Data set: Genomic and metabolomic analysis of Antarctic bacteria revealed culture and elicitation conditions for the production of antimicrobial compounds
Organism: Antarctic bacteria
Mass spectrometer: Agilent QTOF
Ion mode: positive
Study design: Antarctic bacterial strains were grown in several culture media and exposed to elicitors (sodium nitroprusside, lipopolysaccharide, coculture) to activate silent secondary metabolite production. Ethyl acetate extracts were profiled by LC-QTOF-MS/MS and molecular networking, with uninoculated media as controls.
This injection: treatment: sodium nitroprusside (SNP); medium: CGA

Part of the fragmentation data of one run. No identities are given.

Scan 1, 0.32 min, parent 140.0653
52.998|170,
55.933|128,
71.063|80,
80.992|189,
81.058|290,
96.078|1000,
140.065|162

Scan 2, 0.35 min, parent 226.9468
111.979|1000,
114.993|425,
126.986|575,
134.941|434,
139.978|574,
143.884|343,
153.916|471,
155.018|394,
156.006|466,
156.085|457,
156.996|615,
169.097|379,
170.098|314

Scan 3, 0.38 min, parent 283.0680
192.050|13,
219.074|110,
220.081|21,
268.070|9,
283.071|1000

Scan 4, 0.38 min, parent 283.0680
110.068|75,
124.055|79,
181.043|51,
186.996|77,
192.049|208,
213.055|49,
219.070|818,
220.074|85,
221.094|44,
224.133|46,
238.872|45,
243.108|101,
268.048|44,
283.070|1000

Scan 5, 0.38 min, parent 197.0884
56.051|46,
58.068|45,
65.054|42,
68.049|163,
73.036|58,
84.047|244,
86.063|218,
123.055|45,
141.066|1000,
142.069|83,
143.072|36,
169.058|37,
169.095|93,
169.107|75

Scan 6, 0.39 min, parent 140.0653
52.999|62,
80.049|28,
80.995|17,
81.054|19,
84.045|28,
86.059|128,
96.028|20,
96.078|714,
97.083|15,
112.933|15,
113.034|15,
114.052|17,
123.048|16,
140.068|1000

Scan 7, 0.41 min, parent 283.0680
219.046|40,
219.071|219,
220.074|42,
241.037|58,
254.037|12,
265.033|40,
283.071|1000

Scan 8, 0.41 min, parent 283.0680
84.958|287,
126.040|412,
187.033|400,
189.073|281,
190.052|231,
192.054|53,
193.028|85,
205.032|277,
206.997|76,
219.041|678,
219.073|1000,
220.052|106,
265.027|387,
268.042|421

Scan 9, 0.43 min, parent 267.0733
176.053|45,
203.078|1000,
204.082|451

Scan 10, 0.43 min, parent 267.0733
70.064|95,
176.056|153,
203.078|1000,
205.092|208,
267.073|646

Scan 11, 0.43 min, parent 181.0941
70.067|106,
84.043|53,
94.069|67,
123.985|83,
125.069|53,
126.070|23,
181.098|1000

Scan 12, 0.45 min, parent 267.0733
203.076|122,
204.080|59,
205.090|47,
205.113|38,
223.121|36,
225.023|22,
225.076|28,
226.008|77,
251.031|54,
251.947|22,
267.075|1000

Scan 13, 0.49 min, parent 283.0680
193.949|21,
208.942|33,
219.077|200,
226.799|44,
236.021|28,
240.119|54,
241.020|12,
255.091|39,
283.070|1000

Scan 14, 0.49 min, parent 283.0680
70.064|160,
115.038|141,
140.070|166,
150.087|702,
166.082|304,
192.051|718,
194.118|344,
219.068|333,
220.114|196,
237.045|311,
239.057|181,
241.024|542,
269.101|182,
283.068|1000

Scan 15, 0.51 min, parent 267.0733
86.986|66,
107.045|36,
136.071|36,
151.048|31,
176.052|609,
177.059|117,
184.060|32,
195.027|54,
196.869|39,
203.080|1000,
204.082|332,
205.089|33,
222.009|42,
267.076|832

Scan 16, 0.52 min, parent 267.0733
54.018|105,
70.065|1000,
85.977|147,
86.098|136,
95.972|85,
96.013|51,
113.948|150,
126.046|579,
137.065|376,
142.041|123,
175.062|177

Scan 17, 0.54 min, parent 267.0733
153.998|118,
158.898|106,
176.057|102,
203.077|1000,
204.079|120,
205.088|84,
207.099|58,
223.009|45,
225.029|171,
250.059|35,
267.072|513

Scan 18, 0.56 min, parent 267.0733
164.051|28,
177.064|68,
178.070|16,
195.061|21,
203.080|174,
203.974|9,
204.084|64,
205.090|35,
208.083|12,
223.008|44,
240.093|55,
267.076|1000

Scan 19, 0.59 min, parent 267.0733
123.037|280,
135.062|189,
140.985|157,
176.056|87,
181.001|135,
195.115|411,
203.083|1000,
205.097|86,
211.086|341,
223.999|183,
225.030|107,
252.056|161,
265.022|104,
267.073|155

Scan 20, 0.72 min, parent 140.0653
52.999|181,
55.936|262,
56.052|232,
57.018|678,
59.007|240,
67.015|353,
68.048|1000,
70.958|84,
72.002|253,
94.065|161,
95.906|273,
96.924|119,
138.051|47

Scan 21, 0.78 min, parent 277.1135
86.058|145,
107.050|62,
114.058|23,
136.075|157,
137.078|46,
139.080|7,
147.045|18,
164.064|13,
170.065|38,
233.130|37,
249.051|28,
249.125|44,
277.117|1000

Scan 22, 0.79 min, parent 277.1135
68.048|329,
81.069|121,
84.960|94,
86.062|357,
91.051|351,
107.050|1000,
108.051|95,
119.048|234,
120.051|110,
136.075|266,
137.075|124,
147.041|203,
170.067|154,
272.201|116

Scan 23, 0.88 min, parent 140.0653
53.001|74,
55.933|18,
68.048|50,
81.055|22,
84.078|30,
85.028|23,
96.004|24,
96.079|425,
97.080|27,
98.898|23,
99.090|17,
113.103|79,
123.050|54,
140.068|1000

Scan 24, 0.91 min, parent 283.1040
89.060|23,
90.063|7,
193.961|15,
219.108|208,
220.110|66,
240.061|18,
283.108|1000

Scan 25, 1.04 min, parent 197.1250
70.036|1000,
73.056|382,
84.927|274,
98.032|312,
124.075|549,
136.076|462,
143.047|225,
152.077|87,
153.103|615,
155.038|171,
168.942|133,
169.096|613,
181.041|634,
189.145|75

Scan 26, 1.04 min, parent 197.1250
57.040|264,
70.037|564,
71.040|278,
72.052|1000,
80.019|329,
86.030|585,
98.026|468,
124.079|875,
126.049|208,
136.075|508,
154.033|271,
169.093|393,
180.068|206,
181.042|646

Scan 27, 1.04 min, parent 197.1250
55.026|138,
58.036|100,
68.021|138,
70.036|1000,
72.052|339,
77.007|105,
80.017|233,
81.933|78,
82.033|52,
125.034|148,
154.027|110,
154.045|52,
157.037|88,
183.038|66

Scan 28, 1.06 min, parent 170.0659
69.029|869,
70.033|111,
85.010|263,
86.030|1000,
87.033|73,
91.020|88,
98.017|151,
113.000|98,
113.011|65,
124.031|92,
126.008|341,
142.041|59,
152.019|72,
153.029|171

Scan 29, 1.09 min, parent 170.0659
56.993|70,
58.015|54,
58.040|71,
68.019|117,
69.028|247,
71.009|113,
85.009|62,
86.029|1000,
97.006|69,
98.017|129,
99.017|80,
113.000|81,
126.006|92,
153.027|102

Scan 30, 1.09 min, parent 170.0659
54.013|158,
54.990|147,
56.993|102,
58.037|689,
68.021|1000,
69.029|83,
77.007|154,
80.990|135,
82.987|88,
86.029|494,
97.009|137,
99.014|155,
114.011|71,
142.023|77

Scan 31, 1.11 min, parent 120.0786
55.025|65,
66.009|379,
77.007|773,
91.023|209,
100.114|102,
103.022|1000,
104.023|332

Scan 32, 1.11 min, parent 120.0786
50.997|474,
62.996|90,
65.009|96,
66.014|28,
67.001|45,
76.000|48,
77.008|1000,
78.013|255,
91.020|49,
118.032|24

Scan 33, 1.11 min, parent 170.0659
54.007|164,
54.992|145,
68.021|245,
69.027|475,
85.009|92,
86.030|1000,
87.030|78,
96.046|131,
97.004|126,
98.015|432,
113.001|103,
126.010|116,
144.007|107,
152.023|134

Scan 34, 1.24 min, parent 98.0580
54.033|1000,
55.934|396,
56.046|778,
72.934|55

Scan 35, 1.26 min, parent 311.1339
107.046|180,
114.041|163,
120.080|1000,
121.060|105,
135.064|107,
136.075|623,
147.049|169,
197.092|164,
206.098|189,
221.110|193,
222.042|258,
227.047|122,
267.098|432,
268.099|399

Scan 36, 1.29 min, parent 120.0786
50.997|1000,
51.989|38,
52.003|71,
65.010|307,
66.011|25,
77.009|940,
77.029|75,
78.015|31,
91.025|198,
92.026|35,
102.016|97,
103.027|23,
117.022|57,
118.030|43

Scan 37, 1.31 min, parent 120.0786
50.997|724,
51.998|241,
62.995|185,
66.016|104,
76.002|149,
77.009|1000,
78.008|69,
91.026|134

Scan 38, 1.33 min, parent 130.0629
51.021|422,
52.031|43,
58.065|288,
75.021|36,
77.038|1000,
89.037|24,
91.053|61,
102.040|28,
103.050|104,
128.054|36

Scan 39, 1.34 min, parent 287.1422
128.031|64,
130.062|39,
132.074|22,
139.044|143,
140.059|33,
153.039|51,
172.115|25,
181.135|46,
183.088|88,
195.075|26,
247.124|11,
273.103|39,
287.144|1000

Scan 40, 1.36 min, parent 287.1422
85.011|518,
86.999|597,
117.023|652,
132.068|1000,
139.063|432

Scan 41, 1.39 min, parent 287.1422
74.060|44,
125.042|124,
129.985|140,
233.098|121,
287.145|1000

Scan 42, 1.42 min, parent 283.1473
115.042|42,
129.054|183,
131.067|50,
146.057|74,
149.093|23,
154.084|68,
166.009|36,
204.087|128,
219.108|52,
228.119|122,
238.802|54,
283.149|1000

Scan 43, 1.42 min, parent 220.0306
95.060|354,
107.089|950,
147.036|676,
148.074|979,
164.930|705,
165.093|992,
175.108|1000,
190.070|421,
206.103|488

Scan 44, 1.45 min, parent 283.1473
100.073|1000,
123.051|760,
181.204|86,
209.101|445

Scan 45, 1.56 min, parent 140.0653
53.939|727,
70.062|503,
72.938|476,
74.013|1000,
81.959|516,
88.031|330,
115.051|454

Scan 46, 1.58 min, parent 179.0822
51.023|590,
77.039|912,
82.040|326,
91.052|517,
100.933|168,
104.967|206,
128.063|242,
151.062|385,
152.057|1000,
153.064|318,
163.060|455,
166.054|487,
176.060|350,
177.070|908

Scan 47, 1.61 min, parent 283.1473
123.115|811,
135.073|278,
155.124|493,
235.049|564,
243.194|334,
268.985|325,
283.151|1000

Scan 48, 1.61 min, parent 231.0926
62.980|137,
74.094|64,
86.096|75,
111.041|130,
121.062|73,
132.099|26,
140.065|32,
152.026|31,
175.074|46,
205.088|82,
217.124|59,
231.093|1000

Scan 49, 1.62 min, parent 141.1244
56.058|606,
57.048|113,
59.073|556,
60.077|312,
71.046|415,
71.083|278,
84.079|235,
89.037|365,
96.079|444,
101.034|1000,
115.051|171,
116.051|527,
127.060|438

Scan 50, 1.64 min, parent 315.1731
57.032|99,
81.069|15,
104.992|37,
154.042|24,
165.071|23,
178.137|102,
206.117|40,
223.177|132,
233.104|75,
243.113|44,
297.089|118,
315.177|1000

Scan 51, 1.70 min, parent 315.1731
72.081|139,
99.099|114,
181.050|45,
259.127|61,
315.176|1000

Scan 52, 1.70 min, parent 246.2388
102.090|9,
201.060|42,
205.152|93,
246.242|1000

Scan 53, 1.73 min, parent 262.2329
91.052|52,
121.101|90,
126.077|58,
153.089|39,
160.125|54,
179.075|75,
214.219|96,
218.115|114,
220.098|35,
246.130|44,
247.185|42,
262.235|1000

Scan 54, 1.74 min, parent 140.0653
52.999|71,
53.937|18,
67.053|41,
71.049|68,
71.085|58,
72.055|20,
95.083|82,
96.078|467,
99.081|95,
111.069|22,
113.005|25,
113.966|15,
114.996|31,
140.067|1000

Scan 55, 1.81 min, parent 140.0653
52.998|55,
71.046|26,
72.934|32,
74.097|78,
81.057|23,
81.070|22,
85.970|38,
96.080|500,
97.081|52,
98.057|31,
110.951|25,
114.944|24,
134.078|32,
140.067|1000

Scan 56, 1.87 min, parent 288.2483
87.047|356,
106.075|339,
121.070|264,
131.091|216,
142.015|333,
175.033|173,
193.120|502,
195.066|488,
203.150|173,
220.935|208,
227.140|199,
243.123|354,
260.248|146,
288.249|1000

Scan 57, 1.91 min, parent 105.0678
51.023|1000,
55.052|73,
63.024|65,
65.037|143,
68.055|28,
77.038|700,
78.041|216,
79.053|208,
81.057|44,
91.054|116,
103.050|365,
105.068|292

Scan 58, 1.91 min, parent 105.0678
50.015|239,
51.022|1000,
74.917|37,
77.039|424

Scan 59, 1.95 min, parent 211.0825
57.071|7,
58.065|10,
168.068|15,
169.071|17,
183.910|21,
184.173|6,
187.018|7,
192.071|17,
193.075|11,
195.129|9,
211.086|1000

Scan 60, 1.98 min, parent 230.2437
57.069|1000,
57.308|38,
62.943|222,
120.093|150

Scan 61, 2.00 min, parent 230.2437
83.082|97,
120.087|22,
136.074|121,
139.103|23,
174.031|76,
192.064|41,
212.234|119,
230.246|1000

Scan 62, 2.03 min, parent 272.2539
55.054|198,
99.077|121,
100.074|44,
137.098|49,
147.995|131,
213.883|73,
232.059|72,
254.246|605,
255.250|87,
256.163|112,
257.145|131,
272.257|1000

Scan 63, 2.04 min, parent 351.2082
129.025|632,
129.991|135,
190.095|323,
209.102|272,
230.252|1000,
231.255|383,
234.919|215,
277.170|141,
313.116|417,
349.141|37

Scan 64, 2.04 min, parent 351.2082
107.968|327,
123.044|1000,
124.044|646,
208.129|279,
230.249|864,
231.166|190,
239.215|401,
252.075|115,
256.180|103,
277.171|118,
308.211|439,
312.144|191,
318.184|160,
335.188|163

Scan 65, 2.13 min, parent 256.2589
88.077|965,
129.989|576,
165.867|283,
200.071|967,
203.077|1000,
213.119|874,
223.145|452,
241.114|376

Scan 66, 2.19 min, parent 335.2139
177.088|26,
293.173|37,
317.173|25,
319.241|48,
335.219|1000

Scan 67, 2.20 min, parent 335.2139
62.979|95,
71.052|83,
79.052|105,
86.095|38,
113.093|65,
123.113|26,
152.081|39,
165.170|113,
198.185|153,
211.107|145,
300.285|52,
303.218|58,
321.177|37,
335.215|1000

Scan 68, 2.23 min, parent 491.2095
87.045|87,
127.963|29,
174.144|78,
223.135|62,
295.142|84,
346.208|84,
357.148|33,
391.160|81,
395.213|106,
427.126|35,
435.159|102,
465.284|103,
484.837|84,
491.212|1000

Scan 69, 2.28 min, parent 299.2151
62.981|169,
86.056|218,
162.998|71,
282.277|1000

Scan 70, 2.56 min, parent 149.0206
89.076|231,
93.052|1000,
93.061|822,
121.050|999

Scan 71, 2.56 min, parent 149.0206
65.057|1000,
79.072|151,
89.085|146,
93.051|382,
94.052|72,
121.048|704

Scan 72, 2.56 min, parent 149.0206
53.018|111,
55.070|67,
65.058|1000,
66.059|250,
79.072|135,
93.052|166

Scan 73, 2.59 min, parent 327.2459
55.054|45,
81.066|78,
86.064|78,
100.073|60,
133.083|46,
172.983|40,
212.229|97,
241.068|51,
282.313|81,
310.308|918,
311.308|189,
311.686|43,
312.321|61,
327.250|1000

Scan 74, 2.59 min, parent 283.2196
89.059|1000,
122.071|337,
135.082|423,
199.085|124,
239.150|60,
267.159|219,
269.151|300

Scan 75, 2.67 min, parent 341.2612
106.086|137,
341.263|1000

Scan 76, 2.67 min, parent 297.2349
60.043|99,
69.066|102,
105.066|135,
200.043|179,
227.231|139,
229.093|77,
271.130|85,
282.282|38,
297.239|1000

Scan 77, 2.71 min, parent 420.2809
71.086|10,
85.098|7,
117.091|15,
133.083|8,
177.112|29,
195.124|18,
199.169|12,
210.123|7,
239.145|35,
280.131|8,
323.258|17,
365.054|12,
382.312|23,
420.285|1000

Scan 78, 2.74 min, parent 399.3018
57.066|13,
122.096|94,
123.083|14,
185.138|17,
193.192|13,
284.272|28,
297.724|12,
313.251|17,
313.288|12,
327.223|17,
339.342|15,
348.330|17,
381.350|13,
399.307|1000

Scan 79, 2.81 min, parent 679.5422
64.976|6,
263.169|14,
419.302|14,
446.193|11,
473.164|16,
537.719|11,
582.390|12,
641.571|12,
643.573|123,
644.503|5,
644.568|50,
661.467|12,
677.635|11,
679.551|1000

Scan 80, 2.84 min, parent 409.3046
95.083|74,
107.089|20,
146.107|41,
215.141|43,
229.156|43,
231.226|26,
239.145|47,
269.203|65,
284.172|38,
285.186|67,
325.217|47,
392.346|33,
393.274|38,
409.309|1000

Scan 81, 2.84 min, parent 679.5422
71.084|20,
99.085|15,
305.203|19,
334.151|16,
534.349|11,
555.495|20,
643.569|535,
644.574|117,
644.844|14,
645.567|54,
645.609|12,
646.580|16,
657.730|29,
679.550|1000

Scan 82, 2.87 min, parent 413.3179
209.197|60,
217.036|39,
289.149|63,
413.321|1000

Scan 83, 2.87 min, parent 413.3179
60.045|120,
86.057|120,
87.047|62,
163.148|42,
167.209|49,
172.003|98,
217.153|47,
312.333|70,
326.967|154,
396.220|97,
397.419|50,
413.322|1000

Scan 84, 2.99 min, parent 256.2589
57.069|175,
88.075|1000,
102.095|76,
157.879|90

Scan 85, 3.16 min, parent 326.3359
89.056|203,
326.336|1000

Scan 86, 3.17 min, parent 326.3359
57.069|314,
184.201|379,
241.095|752,
256.267|623,
284.302|312,
288.268|149,
310.303|1000,
311.308|237

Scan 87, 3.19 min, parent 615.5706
59.047|7,
379.267|9,
517.419|7,
600.562|30,
612.106|8,
613.776|16,
615.579|1000

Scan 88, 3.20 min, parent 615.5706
87.044|20,
311.295|33,
406.334|20,
573.395|13,
599.739|14,
615.576|1000

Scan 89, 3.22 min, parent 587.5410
584.453|7,
587.548|1000

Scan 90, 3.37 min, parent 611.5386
87.044|32,
89.056|25,
99.080|17,
283.266|21,
311.215|29,
322.268|12,
352.394|7,
365.357|7,
530.450|26,
565.186|16,
594.425|10,
609.005|8,
609.782|11,
611.547|1000

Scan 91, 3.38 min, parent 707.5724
154.057|8,
242.285|19,
283.258|26,
438.289|9,
588.597|9,
664.464|12,
671.606|97,
672.588|26,
672.619|17,
672.943|8,
675.574|12,
705.576|6,
705.719|6,
707.580|1000
